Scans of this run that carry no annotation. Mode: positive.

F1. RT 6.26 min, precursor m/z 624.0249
<peaks>
(393.969, 4)
(413.976, 2)
(455.988, 2)
(475.990, 3)
(477.990, 6)
(540.007, 14)
(541.008, 2)
(558.020, 4)
(622.029, 100)
</peaks>

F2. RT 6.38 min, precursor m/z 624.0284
<peaks>
(331.954, 2)
(415.970, 2)
(475.992, 3)
(477.989, 5)
(540.007, 13)
(558.021, 6)
(622.029, 100)
(624.037, 4)
</peaks>

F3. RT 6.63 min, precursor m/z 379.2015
<peaks>
(98.980, 12)
(104.992, 15)
(139.081, 20)
(169.029, 13)
(171.135, 13)
(197.153, 12)
(220.090, 15)
(225.095, 16)
(233.154, 23)
(240.142, 14)
(249.131, 100)
(249.161, 15)
(250.131, 27)
(253.889, 11)
(256.959, 16)
(258.974, 18)
(264.950, 11)
(268.083, 11)
(274.968, 25)
(295.100, 16)
(304.874, 11)
(309.055, 21)
(324.238, 11)
(334.140, 27)
(335.138, 10)
(338.067, 15)
(347.173, 12)
(379.198, 24)
</peaks>

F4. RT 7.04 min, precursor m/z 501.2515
<peaks>
(67.997, 6)
(104.995, 15)
(184.978, 7)
(186.999, 17)
(221.179, 6)
(223.076, 13)
(224.070, 9)
(228.936, 6)
(243.004, 6)
(248.970, 6)
(254.977, 9)
(262.980, 6)
(266.877, 7)
(269.002, 7)
(270.009, 8)
(278.965, 7)
(294.851, 7)
(323.147, 10)
(337.826, 9)
(338.974, 6)
(388.865, 7)
(400.039, 6)
(439.227, 6)
(458.687, 6)
(478.852, 6)
(486.234, 7)
(499.322, 6)
(501.258, 100)
</peaks>

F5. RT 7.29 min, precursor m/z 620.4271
<peaks>
(125.995, 9)
(228.986, 7)
(247.933, 9)
(269.941, 15)
(289.945, 8)
(290.010, 8)
(290.932, 10)
(291.932, 12)
(329.956, 9)
(331.958, 17)
(351.962, 8)
(352.943, 11)
(354.936, 8)
(391.983, 7)
(393.969, 28)
(413.974, 8)
(415.975, 12)
(455.989, 16)
(475.991, 29)
(477.003, 12)
(477.986, 36)
(478.041, 8)
(479.004, 8)
(495.996, 8)
(540.002, 100)
(540.127, 9)
(541.013, 18)
(558.015, 23)
</peaks>

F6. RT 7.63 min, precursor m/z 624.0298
<peaks>
(331.955, 2)
(353.953, 2)
(393.976, 3)
(415.969, 4)
(455.987, 3)
(475.996, 4)
(477.987, 7)
(540.005, 14)
(541.008, 5)
(558.014, 7)
(622.030, 100)
(624.033, 5)
</peaks>

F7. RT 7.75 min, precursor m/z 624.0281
<peaks>
(393.969, 4)
(415.971, 3)
(455.994, 2)
(475.994, 3)
(477.991, 4)
(540.005, 12)
(558.018, 5)
(622.030, 100)
</peaks>

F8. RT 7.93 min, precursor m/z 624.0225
<peaks>
(308.934, 2)
(393.971, 3)
(413.978, 4)
(415.974, 3)
(455.992, 2)
(457.984, 3)
(475.991, 3)
(477.991, 6)
(540.007, 15)
(541.010, 3)
(558.013, 6)
(621.942, 2)
(622.028, 100)
(624.026, 2)
</peaks>

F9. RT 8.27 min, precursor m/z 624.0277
<peaks>
(188.000, 3)
(228.986, 2)
(232.931, 3)
(245.938, 4)
(351.962, 4)
(353.948, 3)
(373.965, 3)
(393.974, 5)
(413.978, 3)
(415.972, 3)
(455.986, 4)
(475.998, 3)
(477.990, 5)
(540.010, 13)
(541.000, 4)
(558.016, 4)
(622.030, 100)
</peaks>

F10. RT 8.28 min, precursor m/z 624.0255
<peaks>
(125.992, 2)
(186.998, 2)
(250.911, 3)
(269.936, 2)
(274.931, 2)
(288.936, 2)
(291.943, 2)
(311.943, 2)
(326.961, 2)
(393.971, 6)
(413.979, 4)
(455.990, 6)
(475.996, 4)
(477.985, 6)
(540.006, 15)
(541.010, 4)
(558.013, 6)
(621.921, 2)
(622.030, 100)
</peaks>

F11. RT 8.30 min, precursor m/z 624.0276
<peaks>
(167.937, 3)
(228.983, 3)
(289.950, 2)
(290.935, 4)
(331.950, 3)
(391.977, 2)
(393.973, 5)
(413.979, 4)
(455.983, 4)
(477.988, 5)
(540.004, 13)
(558.021, 5)
(602.031, 2)
(622.029, 100)
</peaks>

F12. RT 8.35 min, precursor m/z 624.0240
<peaks>
(167.937, 2)
(186.997, 2)
(227.989, 2)
(228.983, 5)
(243.932, 2)
(270.001, 2)
(289.945, 3)
(290.929, 3)
(351.969, 3)
(393.972, 4)
(413.977, 2)
(415.976, 3)
(455.988, 3)
(475.998, 5)
(477.990, 5)
(540.007, 15)
(541.010, 3)
(558.013, 4)
(559.029, 2)
(622.028, 100)
</peaks>

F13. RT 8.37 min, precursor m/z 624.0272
<peaks>
(186.997, 2)
(247.967, 2)
(269.931, 2)
(285.953, 2)
(287.953, 3)
(289.949, 2)
(352.950, 4)
(393.972, 9)
(413.991, 3)
(415.969, 4)
(455.985, 5)
(475.993, 3)
(477.990, 7)
(478.988, 3)
(540.007, 23)
(558.008, 5)
(558.999, 3)
(622.028, 100)
(622.105, 6)
(624.032, 6)
</peaks>

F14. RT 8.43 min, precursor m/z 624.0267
<peaks>
(289.944, 2)
(331.955, 2)
(333.946, 2)
(334.943, 2)
(349.969, 2)
(353.956, 2)
(393.975, 3)
(413.970, 4)
(455.993, 2)
(477.992, 5)
(478.978, 2)
(540.002, 13)
(541.007, 3)
(558.016, 5)
(559.017, 2)
(622.029, 100)
</peaks>

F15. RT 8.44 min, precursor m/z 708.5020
<peaks>
(172.982, 10)
(187.005, 13)
(228.986, 21)
(253.988, 11)
(262.905, 12)
(266.928, 10)
(268.999, 18)
(319.859, 11)
(320.115, 11)
(363.176, 11)
(417.973, 12)
(419.255, 13)
(438.860, 10)
(439.208, 25)
(495.266, 100)
(496.271, 18)
(551.332, 100)
(552.325, 67)
(607.387, 69)
(608.387, 32)
(609.082, 11)
(609.142, 11)
(609.402, 12)
(663.459, 50)
(663.527, 12)
(664.451, 42)
(664.525, 16)
(665.447, 27)
</peaks>

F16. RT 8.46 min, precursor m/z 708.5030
<peaks>
(104.989, 16)
(129.990, 9)
(187.001, 10)
(214.961, 11)
(228.983, 18)
(244.945, 12)
(269.000, 11)
(292.007, 12)
(308.968, 10)
(346.962, 11)
(380.964, 13)
(390.881, 10)
(433.023, 11)
(439.204, 29)
(492.965, 9)
(495.265, 42)
(496.268, 25)
(502.981, 11)
(551.327, 100)
(552.341, 42)
(606.260, 9)
(607.391, 95)
(608.395, 34)
(609.402, 26)
(646.006, 9)
(663.456, 47)
(664.455, 38)
(664.536, 12)
</peaks>

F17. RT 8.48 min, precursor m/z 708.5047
<peaks>
(58.975, 7)
(104.992, 11)
(120.964, 8)
(172.977, 8)
(181.798, 8)
(186.996, 7)
(228.989, 12)
(250.976, 8)
(251.960, 8)
(304.979, 8)
(363.182, 8)
(384.136, 7)
(384.854, 7)
(439.206, 15)
(440.216, 11)
(495.265, 93)
(496.266, 24)
(497.295, 8)
(504.012, 8)
(551.330, 100)
(551.406, 15)
(552.331, 59)
(607.391, 51)
(608.396, 28)
(609.400, 8)
(663.457, 53)
(664.445, 21)
(665.451, 8)
</peaks>

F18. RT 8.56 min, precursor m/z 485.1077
<peaks>
(140.088, 14)
(140.860, 12)
(186.997, 24)
(207.033, 23)
(224.063, 19)
(225.042, 12)
(225.068, 35)
(226.073, 12)
(227.040, 21)
(252.901, 15)
(254.980, 15)
(260.872, 14)
(262.888, 14)
(281.050, 15)
(283.059, 14)
(283.236, 12)
(284.052, 17)
(285.053, 13)
(300.085, 14)
(301.057, 21)
(323.147, 13)
(340.316, 22)
(342.981, 14)
(343.018, 14)
(457.512, 12)
(465.355, 13)
(483.235, 13)
(485.111, 100)
</peaks>

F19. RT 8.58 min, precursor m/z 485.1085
<peaks>
(124.120, 39)
(162.063, 38)
(167.055, 36)
(172.983, 51)
(184.892, 43)
(206.978, 40)
(210.002, 37)
(222.925, 36)
(223.066, 57)
(224.063, 48)
(227.047, 60)
(250.995, 40)
(254.986, 41)
(260.878, 47)
(266.990, 42)
(282.061, 84)
(283.050, 52)
(299.074, 38)
(300.068, 69)
(301.063, 100)
(323.161, 46)
(340.317, 41)
(341.329, 39)
(346.818, 43)
(358.070, 37)
(359.138, 38)
(360.968, 45)
(423.979, 36)
</peaks>

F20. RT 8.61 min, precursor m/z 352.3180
<peaks>
(59.992, 9)
(67.965, 8)
(96.087, 7)
(104.993, 100)
(105.021, 12)
(109.092, 10)
(120.986, 8)
(131.095, 9)
(135.114, 20)
(142.083, 10)
(150.142, 8)
(156.173, 10)
(163.150, 10)
(172.114, 12)
(184.894, 9)
(185.983, 8)
(186.835, 9)
(186.997, 45)
(187.998, 10)
(195.137, 11)
(207.213, 10)
(234.089, 8)
(249.997, 10)
(269.001, 32)
(271.058, 8)
(293.951, 8)
(309.286, 8)
(335.283, 14)
</peaks>

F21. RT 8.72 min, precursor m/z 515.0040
<peaks>
(67.937, 9)
(82.092, 11)
(104.991, 55)
(128.951, 13)
(134.096, 10)
(184.889, 18)
(186.997, 100)
(188.008, 12)
(213.009, 9)
(224.880, 9)
(233.982, 8)
(237.202, 9)
(239.144, 12)
(262.996, 11)
(266.903, 11)
(268.999, 74)
(269.057, 10)
(270.009, 9)
(294.005, 9)
(343.227, 10)
(357.139, 20)
(373.896, 11)
(374.312, 9)
(378.330, 9)
(407.121, 9)
(426.899, 9)
(432.273, 10)
(434.169, 9)
</peaks>

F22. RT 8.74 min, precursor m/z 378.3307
<peaks>
(104.991, 11)
(128.954, 12)
(129.985, 22)
(151.977, 16)
(172.911, 13)
(184.891, 13)
(186.997, 21)
(189.919, 10)
(220.896, 14)
(248.195, 8)
(256.968, 9)
(287.121, 11)
(317.215, 10)
(333.705, 10)
(336.763, 9)
(356.265, 13)
(362.157, 8)
(373.293, 5)
(374.420, 6)
(376.194, 10)
(378.332, 100)
</peaks>

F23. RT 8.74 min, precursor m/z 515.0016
<peaks>
(87.120, 10)
(96.919, 9)
(101.048, 11)
(103.856, 8)
(104.993, 66)
(128.955, 19)
(147.930, 12)
(163.992, 12)
(184.892, 9)
(185.896, 19)
(186.995, 100)
(187.988, 11)
(197.055, 11)
(226.889, 9)
(259.019, 9)
(266.893, 36)
(269.003, 60)
(269.999, 9)
(270.998, 11)
(283.272, 11)
(305.020, 9)
(315.199, 8)
(316.146, 9)
(324.882, 9)
(347.784, 9)
(351.257, 10)
(358.155, 9)
(378.327, 17)
</peaks>

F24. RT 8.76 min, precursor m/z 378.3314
<peaks>
(104.996, 10)
(129.983, 9)
(132.989, 7)
(168.053, 8)
(184.891, 8)
(188.885, 7)
(203.777, 10)
(211.982, 8)
(222.913, 8)
(224.890, 9)
(232.836, 6)
(233.073, 7)
(248.195, 6)
(293.995, 8)
(312.037, 9)
(316.953, 10)
(378.337, 100)
</peaks>

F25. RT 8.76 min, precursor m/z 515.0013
<peaks>
(71.977, 8)
(104.994, 41)
(128.953, 11)
(129.988, 8)
(150.137, 9)
(155.178, 11)
(156.815, 8)
(161.024, 10)
(161.130, 9)
(177.112, 7)
(184.985, 10)
(186.996, 100)
(188.008, 9)
(188.975, 9)
(214.963, 10)
(219.055, 8)
(222.032, 10)
(244.848, 8)
(262.883, 10)
(268.998, 39)
(269.965, 8)
(270.018, 8)
(282.958, 11)
(290.795, 8)
(317.048, 8)
(351.011, 8)
(359.149, 8)
(378.355, 9)
</peaks>

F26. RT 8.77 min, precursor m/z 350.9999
<peaks>
(75.957, 5)
(84.956, 8)
(104.992, 100)
(106.998, 8)
(107.961, 6)
(120.990, 10)
(134.089, 9)
(142.930, 10)
(184.890, 19)
(185.888, 9)
(185.912, 8)
(186.050, 5)
(186.997, 40)
(187.997, 8)
(189.056, 9)
(195.167, 12)
(202.898, 7)
(218.053, 10)
(225.898, 9)
(229.924, 9)
(246.141, 9)
(269.000, 8)
(269.201, 8)
(269.997, 7)
(311.037, 8)
(311.300, 8)
(349.188, 7)
</peaks>

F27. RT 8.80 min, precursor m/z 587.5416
<peaks>
(104.988, 7)
(107.998, 6)
(128.952, 6)
(130.990, 6)
(133.087, 6)
(137.083, 7)
(165.889, 7)
(182.898, 8)
(186.992, 9)
(212.003, 6)
(214.972, 7)
(222.151, 7)
(222.978, 8)
(244.177, 7)
(262.984, 9)
(266.897, 8)
(280.858, 6)
(344.985, 12)
(346.943, 8)
(360.832, 6)
(367.853, 6)
(368.193, 6)
(388.736, 6)
(406.972, 6)
(427.257, 6)
(473.051, 6)
(517.950, 6)
(587.545, 100)
</peaks>

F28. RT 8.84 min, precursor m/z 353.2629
<peaks>
(104.992, 100)
(105.015, 12)
(106.992, 7)
(107.050, 10)
(135.121, 9)
(155.153, 4)
(184.895, 14)
(186.998, 50)
(188.003, 18)
(217.027, 8)
(225.145, 5)
(240.228, 9)
(269.006, 21)
(269.958, 6)
(272.979, 6)
(278.082, 8)
(296.907, 7)
(338.330, 11)
</peaks>

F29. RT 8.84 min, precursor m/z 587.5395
<peaks>
(104.986, 4)
(131.074, 4)
(132.986, 4)
(157.136, 4)
(227.212, 5)
(228.993, 5)
(254.979, 9)
(262.982, 6)
(280.968, 4)
(291.895, 4)
(293.954, 4)
(297.935, 5)
(306.289, 6)
(322.953, 4)
(331.945, 7)
(376.122, 6)
(388.901, 5)
(432.952, 5)
(472.187, 4)
(473.921, 4)
(477.421, 4)
(523.431, 5)
(526.949, 4)
(527.456, 4)
(539.951, 4)
(585.475, 4)
(585.532, 4)
(587.547, 100)
</peaks>

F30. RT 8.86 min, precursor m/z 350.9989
<peaks>
(61.028, 10)
(76.059, 11)
(104.992, 98)
(105.051, 6)
(105.137, 6)
(105.993, 11)
(128.954, 9)
(129.993, 10)
(179.169, 6)
(184.889, 63)
(184.977, 8)
(185.894, 10)
(186.994, 100)
(187.948, 8)
(188.991, 10)
(203.060, 11)
(262.113, 8)
(264.100, 11)
(266.902, 10)
(267.003, 6)
(267.891, 6)
(269.010, 22)
(288.936, 8)
(290.954, 13)
(293.127, 11)
(322.164, 9)
(333.233, 9)
(349.182, 8)
</peaks>

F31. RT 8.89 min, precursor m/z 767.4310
<peaks>
(105.997, 13)
(121.099, 13)
(186.992, 24)
(199.118, 11)
(228.982, 23)
(268.999, 13)
(294.008, 12)
(317.814, 14)
(335.185, 15)
(373.001, 12)
(414.436, 11)
(414.493, 13)
(439.157, 19)
(440.753, 13)
(444.929, 12)
(473.900, 18)
(519.150, 11)
(521.164, 16)
(522.149, 12)
(548.291, 12)
(576.942, 12)
(602.025, 14)
(667.721, 13)
(685.434, 100)
(686.445, 32)
(687.440, 18)
(726.379, 14)
(732.494, 15)
</peaks>

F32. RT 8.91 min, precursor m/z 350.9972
<peaks>
(104.992, 100)
(105.119, 8)
(105.993, 9)
(115.043, 7)
(128.954, 8)
(184.888, 29)
(184.977, 8)
(185.883, 8)
(186.884, 7)
(186.998, 77)
(187.997, 9)
(202.893, 10)
(224.883, 8)
(233.110, 6)
(269.000, 16)
(321.127, 5)
(334.130, 10)
</peaks>

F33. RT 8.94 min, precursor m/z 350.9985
<peaks>
(104.990, 97)
(105.997, 11)
(106.996, 14)
(144.055, 7)
(162.020, 11)
(166.000, 12)
(177.131, 7)
(184.890, 33)
(184.983, 10)
(186.892, 10)
(186.995, 100)
(187.085, 5)
(187.995, 7)
(190.081, 5)
(198.986, 8)
(211.179, 10)
(212.849, 12)
(222.133, 7)
(233.195, 6)
(248.961, 7)
(256.140, 6)
(268.998, 9)
(269.198, 9)
(270.005, 9)
(295.183, 7)
(337.048, 8)
(337.172, 7)
(349.192, 6)
</peaks>

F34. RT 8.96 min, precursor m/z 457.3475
<peaks>
(100.928, 11)
(104.990, 11)
(128.956, 12)
(131.993, 9)
(138.098, 9)
(149.101, 10)
(184.894, 8)
(184.978, 8)
(186.993, 10)
(198.995, 9)
(208.965, 8)
(211.997, 9)
(223.003, 9)
(237.058, 9)
(266.883, 10)
(269.172, 10)
(291.973, 9)
(293.998, 9)
(295.005, 9)
(311.332, 9)
(331.906, 8)
(377.369, 8)
(379.342, 9)
(415.352, 8)
(433.085, 10)
(436.132, 9)
(455.265, 10)
(457.350, 100)
</peaks>

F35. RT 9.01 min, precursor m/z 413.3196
<peaks>
(109.103, 8)
(112.077, 9)
(141.056, 9)
(151.121, 8)
(184.896, 10)
(186.995, 18)
(232.931, 11)
(247.010, 11)
(248.974, 10)
(262.990, 11)
(267.885, 8)
(294.081, 9)
(306.297, 9)
(311.319, 11)
(329.253, 7)
(329.830, 6)
(331.671, 10)
(362.379, 18)
(364.202, 5)
(369.128, 10)
(370.104, 5)
(371.161, 9)
(395.293, 10)
(413.325, 100)
</peaks>

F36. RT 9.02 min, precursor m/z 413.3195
<peaks>
(104.991, 9)
(117.023, 10)
(150.103, 6)
(160.072, 10)
(165.074, 10)
(166.069, 11)
(184.887, 10)
(186.909, 10)
(186.999, 9)
(189.126, 11)
(191.061, 7)
(202.794, 6)
(212.922, 9)
(231.207, 6)
(233.159, 9)
(240.920, 9)
(251.992, 10)
(262.987, 7)
(269.058, 8)
(283.189, 8)
(284.875, 5)
(298.307, 8)
(368.335, 9)
(369.118, 9)
(371.167, 13)
(372.069, 6)
(373.821, 13)
(413.323, 100)
</peaks>

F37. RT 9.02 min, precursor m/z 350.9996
<peaks>
(47.943, 9)
(87.937, 6)
(94.966, 6)
(96.877, 8)
(104.992, 100)
(107.964, 7)
(184.892, 27)
(185.890, 6)
(186.898, 9)
(186.997, 48)
(187.075, 4)
(220.176, 7)
(247.154, 6)
(251.118, 6)
(257.275, 10)
(266.884, 7)
(269.004, 24)
(269.035, 4)
(292.929, 7)
(326.189, 6)
(328.207, 5)
(339.199, 6)
</peaks>

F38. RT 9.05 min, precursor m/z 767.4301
<peaks>
(102.131, 18)
(103.134, 14)
(104.990, 14)
(129.984, 12)
(129.999, 15)
(177.123, 15)
(186.997, 15)
(197.016, 12)
(228.979, 27)
(235.115, 14)
(253.979, 22)
(262.873, 15)
(268.994, 13)
(318.286, 12)
(357.106, 15)
(409.243, 16)
(444.749, 16)
(500.313, 18)
(559.580, 13)
(625.610, 15)
(678.975, 13)
(682.950, 12)
(685.435, 100)
(685.621, 12)
(685.703, 12)
(686.449, 33)
(687.442, 13)
(688.428, 14)
</peaks>

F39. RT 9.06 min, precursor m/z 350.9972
<peaks>
(48.026, 9)
(77.075, 9)
(97.072, 11)
(104.992, 100)
(105.995, 10)
(106.994, 8)
(107.081, 9)
(117.893, 7)
(127.120, 11)
(147.109, 11)
(161.137, 11)
(175.133, 9)
(181.045, 8)
(184.890, 37)
(184.981, 8)
(185.895, 11)
(185.964, 11)
(186.906, 12)
(186.947, 6)
(186.997, 87)
(187.997, 17)
(188.997, 7)
(192.187, 11)
(269.002, 23)
(269.114, 9)
(269.946, 8)
(291.301, 7)
(333.175, 6)
</peaks>

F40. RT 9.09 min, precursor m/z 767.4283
<peaks>
(74.941, 13)
(77.053, 12)
(102.131, 12)
(149.096, 15)
(186.996, 15)
(188.006, 15)
(249.855, 11)
(254.986, 12)
(257.172, 15)
(270.999, 11)
(271.988, 12)
(305.167, 12)
(305.775, 14)
(329.209, 11)
(338.349, 12)
(352.022, 12)
(370.954, 13)
(377.061, 15)
(432.998, 12)
(457.236, 11)
(492.896, 14)
(507.406, 11)
(653.686, 12)
(682.977, 12)
(685.434, 100)
(686.434, 55)
(687.451, 15)
(688.454, 13)
</peaks>

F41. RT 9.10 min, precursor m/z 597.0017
<peaks>
(104.992, 50)
(114.954, 13)
(116.072, 13)
(166.100, 14)
(186.997, 91)
(188.000, 17)
(191.989, 15)
(212.000, 14)
(228.983, 32)
(266.896, 19)
(266.977, 15)
(267.896, 14)
(269.004, 100)
(270.009, 15)
(282.297, 14)
(283.012, 14)
(293.995, 15)
(306.885, 16)
(308.885, 16)
(309.322, 14)
(311.318, 17)
(325.934, 14)
(327.344, 13)
(346.918, 14)
(392.999, 13)
(454.965, 14)
(490.938, 14)
(515.971, 15)
</peaks>

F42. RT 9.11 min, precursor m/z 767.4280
<peaks>
(228.979, 13)
(230.987, 11)
(240.232, 10)
(253.982, 9)
(264.961, 11)
(269.003, 24)
(282.841, 9)
(293.998, 11)
(342.981, 9)
(348.891, 11)
(391.007, 9)
(393.031, 9)
(401.927, 9)
(433.032, 10)
(433.404, 9)
(441.138, 10)
(469.418, 10)
(536.847, 9)
(542.932, 10)
(563.397, 10)
(631.878, 10)
(661.448, 11)
(685.435, 100)
(686.445, 32)
(687.445, 23)
(696.913, 9)
(725.939, 10)
(762.971, 11)
</peaks>

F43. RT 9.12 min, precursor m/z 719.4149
<peaks>
(104.991, 59)
(115.928, 43)
(133.083, 40)
(141.070, 35)
(184.894, 43)
(186.997, 86)
(221.074, 34)
(226.882, 38)
(228.985, 100)
(243.051, 54)
(267.885, 35)
(269.001, 81)
(276.090, 34)
(292.970, 40)
(307.149, 34)
(308.878, 68)
(310.123, 40)
(372.208, 38)
(384.909, 34)
(392.982, 44)
(394.993, 37)
(405.971, 35)
(475.182, 35)
(476.207, 34)
(491.286, 33)
(511.887, 33)
(533.788, 34)
(588.546, 33)
</peaks>

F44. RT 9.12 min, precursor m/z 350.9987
<peaks>
(57.897, 6)
(67.078, 9)
(76.078, 6)
(90.100, 12)
(104.992, 100)
(105.995, 14)
(106.869, 6)
(129.993, 14)
(182.899, 8)
(184.890, 34)
(184.984, 16)
(185.108, 13)
(185.891, 14)
(186.995, 94)
(188.009, 12)
(207.880, 9)
(220.941, 11)
(222.095, 7)
(225.146, 9)
(245.911, 11)
(248.992, 6)
(266.893, 9)
(269.004, 46)
(290.935, 8)
(348.320, 8)
(349.252, 9)
(349.281, 6)
</peaks>

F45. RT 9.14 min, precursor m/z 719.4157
<peaks>
(104.996, 20)
(160.075, 21)
(188.014, 22)
(222.979, 24)
(228.985, 100)
(269.005, 61)
(284.278, 20)
(285.006, 22)
(308.154, 44)
(311.002, 22)
(314.205, 21)
(335.000, 22)
(364.229, 20)
(371.099, 21)
(377.969, 21)
(436.240, 20)
(442.233, 21)
(443.982, 29)
(474.210, 21)
(525.276, 21)
(551.341, 21)
(553.351, 21)
(570.851, 21)
(591.081, 23)
(617.006, 20)
(619.354, 21)
(685.446, 29)
(705.442, 21)
</peaks>

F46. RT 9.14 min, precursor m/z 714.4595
<peaks>
(129.984, 16)
(133.926, 17)
(135.938, 15)
(150.064, 19)
(159.078, 62)
(160.094, 18)
(172.984, 16)
(184.889, 17)
(186.996, 15)
(307.134, 98)
(325.133, 32)
(326.140, 16)
(363.190, 36)
(380.932, 19)
(389.969, 19)
(415.867, 17)
(419.247, 19)
(441.209, 26)
(473.193, 100)
(474.203, 24)
(497.270, 23)
(497.325, 16)
(529.260, 22)
(542.256, 16)
(553.338, 20)
(554.331, 20)
(609.396, 15)
(666.457, 21)
</peaks>

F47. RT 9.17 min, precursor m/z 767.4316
<peaks>
(104.992, 16)
(188.003, 11)
(227.212, 10)
(229.988, 14)
(254.980, 13)
(256.985, 13)
(268.994, 26)
(271.985, 10)
(330.925, 9)
(357.994, 11)
(359.045, 12)
(383.175, 10)
(392.998, 10)
(448.915, 10)
(475.287, 11)
(485.862, 10)
(510.978, 9)
(525.787, 11)
(602.204, 10)
(612.923, 12)
(685.031, 10)
(685.445, 100)
(686.442, 43)
(687.439, 19)
(688.461, 16)
(701.400, 10)
(704.930, 11)
(729.458, 10)
</peaks>

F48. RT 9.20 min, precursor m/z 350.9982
<peaks>
(56.966, 8)
(73.090, 7)
(96.984, 7)
(101.916, 7)
(104.992, 100)
(105.995, 8)
(106.999, 5)
(119.871, 5)
(130.990, 9)
(168.892, 7)
(175.117, 6)
(184.894, 23)
(184.975, 7)
(185.896, 5)
(186.997, 74)
(187.175, 4)
(188.003, 6)
(188.066, 6)
(198.202, 4)
(219.183, 7)
(252.171, 4)
(268.999, 11)
(279.088, 7)
(329.036, 5)
(339.074, 6)
(349.203, 5)
(349.281, 6)
</peaks>

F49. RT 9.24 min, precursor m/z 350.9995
<peaks>
(94.890, 6)
(104.992, 100)
(114.932, 5)
(140.858, 9)
(184.889, 64)
(184.946, 10)
(184.989, 12)
(185.894, 8)
(186.999, 62)
(187.992, 11)
(189.057, 8)
(189.210, 8)
(211.989, 7)
(223.136, 10)
(224.883, 6)
(226.141, 9)
(254.057, 6)
(266.900, 7)
(269.002, 13)
(270.901, 6)
(276.884, 7)
(279.102, 6)
(280.086, 7)
(280.112, 5)
(289.218, 6)
(291.899, 5)
(348.925, 5)
(349.196, 6)
</peaks>

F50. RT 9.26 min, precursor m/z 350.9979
<peaks>
(104.992, 100)
(105.021, 10)
(107.968, 5)
(119.943, 5)
(129.988, 8)
(143.866, 5)
(182.896, 6)
(184.173, 7)
(184.893, 36)
(185.882, 6)
(185.888, 5)
(186.998, 50)
(187.941, 6)
(187.999, 5)
(189.003, 7)
(266.897, 5)
(266.926, 5)
(267.898, 7)
(269.002, 16)
(327.026, 4)
(337.242, 4)
</peaks>

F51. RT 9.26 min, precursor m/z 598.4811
<peaks>
(104.991, 12)
(128.954, 10)
(134.091, 13)
(177.115, 22)
(177.134, 12)
(184.889, 23)
(186.997, 100)
(211.245, 13)
(220.170, 9)
(237.144, 9)
(257.262, 12)
(259.820, 10)
(266.892, 16)
(266.919, 17)
(268.904, 12)
(269.001, 61)
(270.007, 26)
(286.842, 9)
(288.954, 10)
(296.297, 11)
(348.891, 15)
(363.008, 10)
(371.157, 10)
(400.294, 10)
(456.833, 11)
(517.368, 15)
(518.381, 9)
(596.601, 14)
</peaks>

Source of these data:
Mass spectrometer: impact
Method: injection 20 uL
Material: sea surface water
Extract: carbon solid-phase filter
Study: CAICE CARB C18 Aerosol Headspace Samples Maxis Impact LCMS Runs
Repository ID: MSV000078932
